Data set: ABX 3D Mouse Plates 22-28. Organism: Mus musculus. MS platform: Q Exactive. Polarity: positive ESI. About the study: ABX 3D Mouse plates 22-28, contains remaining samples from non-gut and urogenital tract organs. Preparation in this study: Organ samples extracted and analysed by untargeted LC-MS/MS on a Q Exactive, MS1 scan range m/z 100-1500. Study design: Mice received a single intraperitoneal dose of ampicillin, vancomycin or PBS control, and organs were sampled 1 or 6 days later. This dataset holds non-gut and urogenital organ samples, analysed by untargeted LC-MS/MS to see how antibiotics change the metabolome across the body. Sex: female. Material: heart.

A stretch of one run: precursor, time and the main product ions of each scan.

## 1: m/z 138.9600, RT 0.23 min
strong (>30%): 74.0966
weak (<5%): 55.0547 84.0809 85.0762 96.0803 110.0712 111.0551 114.0889 116.9720 127.8409 133.8603

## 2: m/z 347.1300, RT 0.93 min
strong (>30%): 139.0839
medium (5-30%): 102.0908 136.0618 196.0938 230.2927

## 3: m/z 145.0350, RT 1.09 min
strong (>30%): 122.0191
medium (5-30%): 84.9597 97.0077 121.9659
weak (<5%): 104.0082 116.9967 117.0696 118.0644 123.0225 140.0294 145.0348

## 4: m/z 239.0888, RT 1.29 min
strong (>30%): 239.0882
medium (5-30%): 72.0536 84.9600 212.0230 230.0314

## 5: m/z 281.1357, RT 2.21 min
strong (>30%): 281.1351
medium (5-30%): 197.7673 229.8749 237.1086

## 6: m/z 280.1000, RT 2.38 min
strong (>30%): 280.0977
medium (5-30%): 130.9769 176.1432
weak (<5%): 81.0281

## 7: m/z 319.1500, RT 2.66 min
strong (>30%): 319.1512
medium (5-30%): 206.9285 224.9382
weak (<5%): 305.2059

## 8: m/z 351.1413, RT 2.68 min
strong (>30%): 351.1411
medium (5-30%): 104.1068 232.9296
weak (<5%): 58.9103 60.0600 90.9767 127.1249 184.0721 265.1048

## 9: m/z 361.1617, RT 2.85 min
strong (>30%): 361.1631
medium (5-30%): 255.1124 273.1233 283.1071
weak (<5%): 138.0736

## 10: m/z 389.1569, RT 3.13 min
strong (>30%): 389.1538
medium (5-30%): 81.0699 109.0647 117.0694 123.1157 202.1068

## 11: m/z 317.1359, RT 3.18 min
strong (>30%): 317.1361
medium (5-30%): 55.0183 86.0966 137.0450 151.8637 164.9298 199.0756

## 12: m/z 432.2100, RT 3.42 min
strong (>30%): 432.2072
medium (5-30%): 86.0964 93.9308 104.1068

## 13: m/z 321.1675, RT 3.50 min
strong (>30%): 321.1672
medium (5-30%): 54.9228 105.0696 109.0651 120.0665 126.0236 231.0986 264.3240 303.1194

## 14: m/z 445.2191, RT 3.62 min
strong (>30%): 445.2189
weak (<5%): 99.0636 349.3444

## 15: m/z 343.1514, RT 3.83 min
strong (>30%): 343.1511
medium (5-30%): 58.0655 82.9447 104.1069 147.1167 162.0220 184.0732 219.0995

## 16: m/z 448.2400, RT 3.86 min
strong (>30%): 67.0545 79.0541 91.0542 93.0698 95.0493 105.0700 109.0647 113.0596 131.0851 133.1002 135.0795 147.0809 184.0733 193.9341

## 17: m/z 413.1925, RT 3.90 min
strong (>30%): 413.1929
weak (<5%): 90.9370 184.0749 334.3608

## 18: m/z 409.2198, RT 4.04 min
strong (>30%): 409.2184
medium (5-30%): 62.8882 80.9482 81.0700 95.0853 109.0649 117.0698 129.0551 198.9893 228.0736
weak (<5%): 50.8974 51.9592

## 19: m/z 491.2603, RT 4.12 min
strong (>30%): 491.2620
weak (<5%): 123.1599 237.1535 254.0185 473.2531

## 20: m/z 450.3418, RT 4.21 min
strong (>30%): 135.9216 183.1566 186.0499 292.6915 321.3152 345.7011

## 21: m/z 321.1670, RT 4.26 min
strong (>30%): 321.1660
medium (5-30%): 104.1066
weak (<5%): 81.0699 93.0698 121.0648 129.0699 184.0727 249.1510

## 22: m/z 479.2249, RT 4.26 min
strong (>30%): 479.2220
medium (5-30%): 279.1200
weak (<5%): 325.9960 335.1433 462.5299

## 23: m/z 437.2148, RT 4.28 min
strong (>30%): 437.2085
medium (5-30%): 51.9152 58.9907 104.1066 109.0643 134.1577 135.0787 162.8627 184.0732 419.2021

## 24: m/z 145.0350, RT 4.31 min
strong (>30%): 122.0191
medium (5-30%): 84.9597 97.0075 117.0696 121.9659
weak (<5%): 60.9870 78.9970 91.0542 104.0084 105.0699 115.0544 123.0227 130.0778 140.0297 145.0352

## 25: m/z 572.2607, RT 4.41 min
strong (>30%): 57.0339 62.0603 79.0544 91.0540 93.0700 98.9842 104.1070 105.0697 107.0490 109.0643 117.0696 119.0854 129.0695 131.0849 135.0803 143.0854 147.0805 157.1005 181.1010 184.0729 199.1115 225.1276

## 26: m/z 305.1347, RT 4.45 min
strong (>30%): 305.1351
medium (5-30%): 67.0546 81.0697 91.0538 93.0702 109.0638 121.0647 131.0850 145.1001 167.9934 201.9603 238.8806 273.1828 287.1632

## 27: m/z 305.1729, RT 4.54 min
strong (>30%): 305.1771
medium (5-30%): 57.0338 69.0342 79.0541 81.0699 83.0856 93.0698 95.0855 98.0596 105.0698 107.0853 119.0854 125.9795 136.9385 145.1013 147.0808 147.1167 167.9936 273.1851 286.6876 299.7861

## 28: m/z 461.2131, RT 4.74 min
strong (>30%): 461.2077
medium (5-30%): 184.0732
weak (<5%): 83.8907 425.1915

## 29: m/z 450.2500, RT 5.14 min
strong (>30%): 450.2527
weak (<5%): 57.0338 67.0544 79.0544 81.0701 93.0699 124.9528 171.1176 184.0736 209.1147 247.0637 269.0990 333.0984 436.7575

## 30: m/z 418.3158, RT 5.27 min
strong (>30%): 57.0342 66.0003 79.0544 81.0699 91.0539 93.0696 95.0859 107.0854 125.0957 125.1117 145.1008 157.1009 184.0712 199.0572 269.1761 291.0838 342.9900
